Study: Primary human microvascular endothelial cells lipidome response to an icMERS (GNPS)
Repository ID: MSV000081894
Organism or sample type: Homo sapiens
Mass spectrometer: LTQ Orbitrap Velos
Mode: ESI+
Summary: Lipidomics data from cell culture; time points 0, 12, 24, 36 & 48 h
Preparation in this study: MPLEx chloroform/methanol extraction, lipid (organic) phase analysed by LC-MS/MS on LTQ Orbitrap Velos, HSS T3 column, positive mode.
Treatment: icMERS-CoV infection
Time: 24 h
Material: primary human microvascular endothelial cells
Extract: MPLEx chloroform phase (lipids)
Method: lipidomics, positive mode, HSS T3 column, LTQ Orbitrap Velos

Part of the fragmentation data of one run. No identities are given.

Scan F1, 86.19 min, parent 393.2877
MZ:
149.0384 150.0177 151.0560 167.0370 239.1798 263.2126 280.1418 281.1664 375.4575 376.3993
Int.:
29 46 22 12 11 15 37 74 38 100

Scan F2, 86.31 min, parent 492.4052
MZ:
307.3625 328.8711 380.8955 393.3055 433.3633 434.1142 447.2356 474.4068 484.4628 492.4085
Int.:
8 9 14 9 9 14 40 77 14 100

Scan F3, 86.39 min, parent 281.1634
MZ:
109.1016 112.0645 149.0232 150.0261 151.0277 201.9261 202.1076 220.9893 221.0721 221.1696
Int.:
17 13 50 100 76 14 17 18 14 16

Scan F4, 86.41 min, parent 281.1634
MZ:
149.1352 150.0620 151.1561 204.1719 205.1501 206.1422 207.0839 263.3229 264.3232
Int.:
10 9 14 3 18 35 100 16 3

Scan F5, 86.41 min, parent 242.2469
MZ:
130.1588 182.9731 183.9757 186.0793 196.1696 199.9654
Int.:
46 15 28 10 27 100

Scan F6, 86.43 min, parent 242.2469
MZ:
157.1080 182.0031 183.0886 184.1984 197.2524 200.1351 207.1855 224.2704 225.1794 227.0061
Int.:
7 64 21 100 3 11 3 14 16 3

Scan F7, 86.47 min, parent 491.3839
MZ:
137.1715 251.0992 270.3071 366.3837 409.6811 434.2329 447.2269 473.3380 474.3242 483.5606
Int.:
22 20 31 20 17 19 30 100 40 27

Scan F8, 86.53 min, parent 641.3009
MZ:
267.2887 284.1623 340.0082 524.7231 556.5354 578.8731 581.3654 606.6193 623.5080 624.3037
Int.:
91 4 25 5 7 3 5 4 44 100

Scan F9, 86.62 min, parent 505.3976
MZ:
183.0700 269.1714 271.0879 309.3263 360.2563 445.1925 447.2050 487.3079 488.4778 496.9552
Int.:
23 19 20 21 20 42 21 100 82 70

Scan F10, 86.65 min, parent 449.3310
MZ:
85.0979 99.1025 141.1263 142.1595 289.3172 290.1631 291.1354 308.2524 309.2440 431.4158
Int.:
50 34 100 57 49 86 85 23 21 17

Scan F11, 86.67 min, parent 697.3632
MZ:
311.3539 323.3467 340.1321 573.5232 580.6834 612.0045 612.9171 639.5385 679.3814 680.3283
Int.:
9 100 30 10 20 10 10 10 43 78

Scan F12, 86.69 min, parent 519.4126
MZ:
281.2413 329.2337 377.0365 434.1301 435.0088 461.1344 501.5023 502.3752 503.2401 507.9753
Int.:
19 17 19 20 20 36 100 45 29 25

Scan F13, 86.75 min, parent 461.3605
MZ:
85.1192 141.1053 149.0488 155.1078 289.1085 303.1260 307.1787 321.2942 443.3245 461.3646
Int.:
38 89 5 67 100 83 36 30 5 6

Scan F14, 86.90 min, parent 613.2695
MZ:
239.2940 339.9913 356.0287 357.1253 358.2103 496.8715 586.2808 594.4744 595.5881 596.2349
Int.:
34 19 7 11 9 5 5 5 23 100

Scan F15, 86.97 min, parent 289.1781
MZ:
87.9830 191.1227 211.1363 229.1227 230.0391 231.2463 232.2682 248.0204 271.2498 273.1974
Int.:
32 22 14 21 16 17 27 15 100 39

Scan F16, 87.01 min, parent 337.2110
MZ:
137.0640 159.0830 183.0957 205.1316 223.2427 247.0251 259.2544 263.3215 319.3086 320.1939
Int.:
20 11 10 11 15 16 14 10 100 30

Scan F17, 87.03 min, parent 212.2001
MZ:
57.9828 86.1167 126.1265 138.1070 141.1752 152.1707 155.1378 183.1972 194.2178 195.1769
Int.:
53 42 54 21 100 66 38 30 78 55

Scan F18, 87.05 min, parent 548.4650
MZ:
405.3156 461.4200 488.4431 490.4420 492.5780 502.5674 513.6656 530.5400 531.5447 540.9498
Int.:
14 13 20 34 12 14 14 63 100 14

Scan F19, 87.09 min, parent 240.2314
MZ:
86.0626 136.1731 141.1375 165.8151 180.2119 181.1547 182.0573 194.2155 207.2636 212.2143
Int.:
14 17 34 23 88 100 68 65 45 17

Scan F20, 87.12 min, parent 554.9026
MZ:
270.2719 301.3522 461.4691 470.4445 496.4792 505.8846 519.3440 536.6372 537.8090 538.4574
Int.:
5 6 6 28 5 5 6 22 100 6

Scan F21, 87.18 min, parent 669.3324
MZ:
277.2814 295.2411 311.2796 339.9134 436.0334 552.6925 631.1043 650.7891 651.7309 652.3770
Int.:
13 92 5 29 9 11 7 17 27 100

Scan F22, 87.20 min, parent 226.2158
MZ:
140.0958 152.1703 164.1214 167.1410 169.1681 180.1770 185.0397 193.1457 208.1861 209.1516
Int.:
10 35 7 28 44 57 8 16 100 45

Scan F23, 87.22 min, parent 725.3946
MZ:
333.4084 340.0911 351.4300 364.2393 365.2536 608.7608 627.6596 666.6122 707.0469 708.3163
Int.:
17 15 95 16 29 87 28 64 32 100

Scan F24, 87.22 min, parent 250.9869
MZ:
176.0531 223.9762 241.9868 250.9870
Int.:
4 30 100 72

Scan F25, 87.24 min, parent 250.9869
MZ:
107.0811 117.1590 132.1748 149.1217 175.1820 191.1579 195.1010 215.2464 217.1111 233.1939
Int.:
10 9 9 21 36 20 23 24 10 100

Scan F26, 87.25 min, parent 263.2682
MZ:
132.1379 245.2243
Int.:
100 4

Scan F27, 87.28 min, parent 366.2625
MZ:
101.0923 109.1017 112.0858 175.9724 186.8453 197.0589 224.1739 321.2935 366.2578
Int.:
40 39 39 37 42 100 37 62 68

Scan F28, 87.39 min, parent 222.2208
MZ:
149.0960 161.9459 163.0092 167.1855 177.1865 178.1339 180.9126 182.1342 194.1501 205.0625
Int.:
43 68 31 25 18 27 15 100 23 99

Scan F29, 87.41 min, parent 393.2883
MZ:
114.1303 149.0291 150.0105 151.0717 280.2617 281.1533 333.2583 334.2166 375.2953 376.3995
Int.:
20 50 43 22 66 86 15 15 67 100

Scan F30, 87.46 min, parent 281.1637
MZ:
107.0710 117.0232 117.0278 149.0228 150.0262 151.0279 161.9367
Int.:
19 13 11 61 100 79 15

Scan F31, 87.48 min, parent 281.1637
MZ:
149.0458 150.0349 151.0951 205.0322 206.1163 207.0775 221.1569 245.2952 263.2852 264.2000
Int.:
6 8 12 26 56 100 4 7 12 5

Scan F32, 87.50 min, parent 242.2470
MZ:
143.1402 181.9621 183.0012 184.2174 185.2032 200.0428 200.9673 224.1157 225.1992 242.2503
Int.:
20 53 14 100 4 7 9 8 11 95

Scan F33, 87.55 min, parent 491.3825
MZ:
291.2595 379.2508 403.3875 431.9250 433.4106 464.3300 473.3941 474.4177 483.0037 491.3815
Int.:
12 11 11 15 13 16 64 39 44 100

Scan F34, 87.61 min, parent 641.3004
MZ:
267.2959 340.0578 556.0899 581.3820 597.6310 609.7498 624.1898
Int.:
55 25 4 5 4 3 100

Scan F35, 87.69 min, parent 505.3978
MZ:
277.3421 369.3098 408.2301 420.0415 447.0381 469.0626 487.4449 488.3453 496.1309 497.1474
Int.:
19 22 16 37 33 22 71 38 42 100

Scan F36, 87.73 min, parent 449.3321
MZ:
85.1193 141.1221 142.1589 289.1177 290.1194 291.1028 307.1972 308.1949 309.1889 431.4544
Int.:
33 98 67 45 84 100 11 30 42 22

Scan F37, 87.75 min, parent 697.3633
MZ:
305.3577 311.3305 323.3351 340.1357 573.5788 580.7377 637.5270 678.9376 679.8726 680.4818
Int.:
29 14 95 32 12 20 8 28 29 100

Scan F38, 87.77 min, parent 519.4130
MZ:
255.1307 281.3325 419.1884 457.8008 459.5096 460.5127 461.2762 475.5187 501.5275 513.5061
Int.:
20 21 30 31 25 26 29 30 100 54

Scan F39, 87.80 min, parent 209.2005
MZ:
139.1088 148.9931 166.9929 182.2098 190.9766
Int.:
7 100 52 7 82

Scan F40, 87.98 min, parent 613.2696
MZ:
239.3032 340.0193 357.1588 358.1790 407.0217 523.2731 594.5428 595.5909 596.2440 604.7675
Int.:
31 12 6 11 5 6 5 30 100 8

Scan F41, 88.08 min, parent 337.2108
MZ:
231.1796 238.2933 252.9444 254.1658 263.3229 296.2299 301.3545 319.1657 320.0699 324.2424
Int.:
6 10 8 12 10 23 30 100 32 6

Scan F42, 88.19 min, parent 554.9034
MZ:
313.2713 467.2221 469.3667 470.3700 496.9373 536.5952 537.9067
Int.:
3 3 6 29 4 13 100

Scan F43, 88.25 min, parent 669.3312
MZ:
277.3010 294.6966 311.2662 340.0995 436.0565 550.9252 552.6588 609.7171 651.7157 652.3773
Int.:
10 8 7 18 8 6 12 5 33 100

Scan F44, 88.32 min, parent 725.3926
MZ:
333.2482 340.0242 351.4059 364.3087 365.3530 608.6962 627.7048 666.5283 706.8454 708.3926
Int.:
19 34 100 27 28 86 20 86 20 83

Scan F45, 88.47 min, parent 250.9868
MZ:
176.0524 223.9762 241.9868 250.9870
Int.:
3 25 69 100

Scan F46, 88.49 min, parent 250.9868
MZ:
123.1212 175.2146 176.1383 180.1815 191.1960 195.1209 209.1548 215.2596 233.2383 234.1861
Int.:
35 22 22 19 38 17 31 21 100 24

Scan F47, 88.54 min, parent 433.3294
MZ:
85.0732 127.1292 149.0812 154.1745 275.2411 289.1501 293.2184 307.2125 322.8372 416.4579
Int.:
51 76 29 6 99 100 34 28 7 8

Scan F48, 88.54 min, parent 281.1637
MZ:
149.0227 150.0264 151.0275 240.7402 255.8826 281.1635
Int.:
62 83 100 13 12 18

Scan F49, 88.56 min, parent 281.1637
MZ:
149.0167 150.0826 151.1250 205.0379 206.0560 207.0721 221.1671 263.2298
Int.:
10 13 13 26 45 100 5 12

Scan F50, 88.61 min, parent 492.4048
MZ:
250.7723 351.1831 407.3669 432.3808 436.3232 447.3505 451.2566 474.7140 475.4300 484.4055
Int.:
11 16 12 16 20 100 12 93 40 21

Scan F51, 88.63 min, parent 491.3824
MZ:
119.0493 270.3063 301.8311 431.4021 435.3558 449.4311 450.1487 473.3822 474.3893 482.9810
Int.:
15 30 22 18 22 27 19 100 43 18

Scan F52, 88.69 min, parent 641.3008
MZ:
151.1595 249.3028 267.3004 340.0046 359.2133 524.5762 583.4096 622.8101 623.6851 624.3157
Int.:
4 7 44 26 4 6 5 7 34 100

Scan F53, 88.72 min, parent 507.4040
MZ:
103.0253 163.0104 178.8409 213.9247 216.2449 222.0455 225.8381 261.0114 413.9817 500.9203
Int.:
95 93 100 97 99 85 86 84 99 86

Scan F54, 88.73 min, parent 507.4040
MZ:
395.0825 396.3390 447.2141 448.3340 449.2413 464.4172 489.2647 490.3723 491.0916 499.1465
Int.:
39 20 43 40 35 20 83 100 20 26

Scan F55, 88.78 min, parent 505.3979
MZ:
305.3512 359.3305 391.3929 421.0384 447.2971 482.0843 487.4679 488.5227 496.3948 497.2514
Int.:
33 23 24 54 68 26 69 41 24 100

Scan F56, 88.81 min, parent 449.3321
MZ:
141.1436 142.1482 143.1580 289.2531 290.1820 291.1928 307.3044 308.3205 309.2568 431.4751
Int.:
100 82 23 48 99 89 14 14 32 20

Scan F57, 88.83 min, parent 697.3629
MZ:
323.2979 339.9965 469.4199 573.6156 580.8515 637.4524 661.9389 678.9247 680.3232 689.0978
Int.:
77 28 5 5 20 7 4 15 100 4

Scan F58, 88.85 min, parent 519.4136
MZ:
299.0134 382.4442 395.4110 434.7076 461.2640 462.1729 483.5844 501.4161 502.5749 503.4559
Int.:
23 15 17 14 28 25 28 41 100 37

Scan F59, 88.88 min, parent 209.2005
MZ:
149.0193 167.0151 182.1928 191.0002
Int.:
100 44 6 68

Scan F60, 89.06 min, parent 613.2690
MZ:
335.8893 340.0476 357.1799 358.0993 539.6212 553.5281 554.6897 555.3089 595.7110 596.3354
Int.:
5 23 5 11 6 7 7 11 40 100

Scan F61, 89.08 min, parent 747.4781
MZ:
183.9874 301.1029 469.3622 606.7401
Int.:
3 20 100 7

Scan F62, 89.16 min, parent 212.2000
MZ:
72.1008 123.1353 154.1129 155.2022 170.1121 176.0698 183.2331 184.1708 194.1968 195.1494
Int.:
100 30 16 16 13 27 17 15 70 80

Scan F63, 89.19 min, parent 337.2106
MZ:
123.1037 138.1363 147.1289 238.9991 249.3006 277.2405 278.9826 309.3387 319.2555 320.2903
Int.:
31 39 35 29 27 27 22 19 100 71

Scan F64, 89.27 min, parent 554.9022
MZ:
297.0975 314.3145 354.3599 415.3757 470.3411 494.7937 495.7034 536.3927 537.2492 537.9310
Int.:
5 5 9 6 20 6 5 20 22 100

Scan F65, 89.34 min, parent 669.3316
MZ:
277.1882 283.3050 295.2820 311.2682 340.0050 435.9620 552.5864 650.9607 651.6777 652.2820
Int.:
11 5 78 6 26 6 19 15 25 100

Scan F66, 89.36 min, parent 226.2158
MZ:
58.0239 100.1331 166.1027 169.2150 180.2199 185.0738 186.0508 193.2331 208.1127 209.1995
Int.:
22 76 60 41 100 20 21 26 96 61

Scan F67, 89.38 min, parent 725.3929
MZ:
333.3890 340.0892 351.4284 364.3695 365.2734 608.7424 627.6708 666.5637 707.5709 708.3854
Int.:
31 19 100 33 18 70 30 78 23 50

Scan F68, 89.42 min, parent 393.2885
MZ:
149.0434 150.1251 151.0709 168.1006 169.1319 261.2366 280.2303 281.2149 375.3836 376.3577
Int.:
41 37 25 9 10 8 42 52 18 100

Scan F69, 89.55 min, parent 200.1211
MZ:
68.0131 126.1200 133.0637 137.1220 154.1805 158.0689 158.9930 159.9327 182.1581 183.1141
Int.:
12 7 8 13 49 9 37 20 100 57

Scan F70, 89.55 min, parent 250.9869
MZ:
176.0517 223.9762 233.1152 241.9867 250.9870
Int.:
4 20 2 71 100

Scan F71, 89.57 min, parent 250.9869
MZ:
107.9771 123.1234 149.0100 165.0128 175.1050 176.0103 191.1373 205.1342 209.1188 233.2348
Int.:
9 20 10 9 22 18 20 19 8 100

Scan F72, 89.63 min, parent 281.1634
MZ:
101.9030 107.0917 141.1155 149.0230 150.0262 151.0273 233.2344 251.1099
Int.:
19 17 20 61 91 100 17 18

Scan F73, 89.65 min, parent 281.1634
MZ:
149.0902 150.0657 151.0714 205.1247 206.0887 207.0857 235.2438 263.2385 264.2634
Int.:
8 16 15 22 45 100 3 15 6

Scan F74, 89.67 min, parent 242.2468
MZ:
156.1523 174.0435 181.9763 183.0322 184.1715 184.9266 200.0174 224.2008 225.2338
Int.:
5 3 64 21 100 3 7 24 21

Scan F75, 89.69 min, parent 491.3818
MZ:
175.2095 183.0357 270.3336 406.1674 432.1703 435.2610 447.1428 471.4338 473.2705 474.4718
Int.:
27 25 97 33 28 49 26 17 100 34

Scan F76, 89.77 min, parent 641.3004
MZ:
267.2804 340.0116 481.4942 503.5361 507.1483 524.7991 581.4516 623.0493 623.8082 624.4187
Int.:
60 42 5 4 5 5 5 22 24 100

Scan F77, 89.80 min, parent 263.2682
MZ:
132.1379 245.2264
Int.:
100 5

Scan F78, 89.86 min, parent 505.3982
MZ:
193.2335 229.1454 235.0956 408.4892 420.9550 445.0963 487.3279 488.3504 497.2085 500.8006
Int.:
18 14 14 15 23 28 100 62 61 14

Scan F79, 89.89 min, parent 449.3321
MZ:
99.1328 100.0831 141.1398 142.1085 289.1750 290.1562 291.1466 308.3054 309.2615 431.4634
Int.:
19 15 89 56 33 100 86 17 30 18

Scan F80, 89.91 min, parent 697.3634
MZ:
323.3670 340.0917 552.6870 567.0878 580.8491 599.6266 661.7432 678.7407 679.8717 680.5040
Int.:
100 52 5 5 14 9 8 10 28 87

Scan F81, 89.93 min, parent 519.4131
MZ:
247.1058 281.2008 327.3120 349.2371 371.1627 420.3797 424.0213 459.3057 501.5762 502.4194
Int.:
29 33 34 28 42 37 38 27 100 50
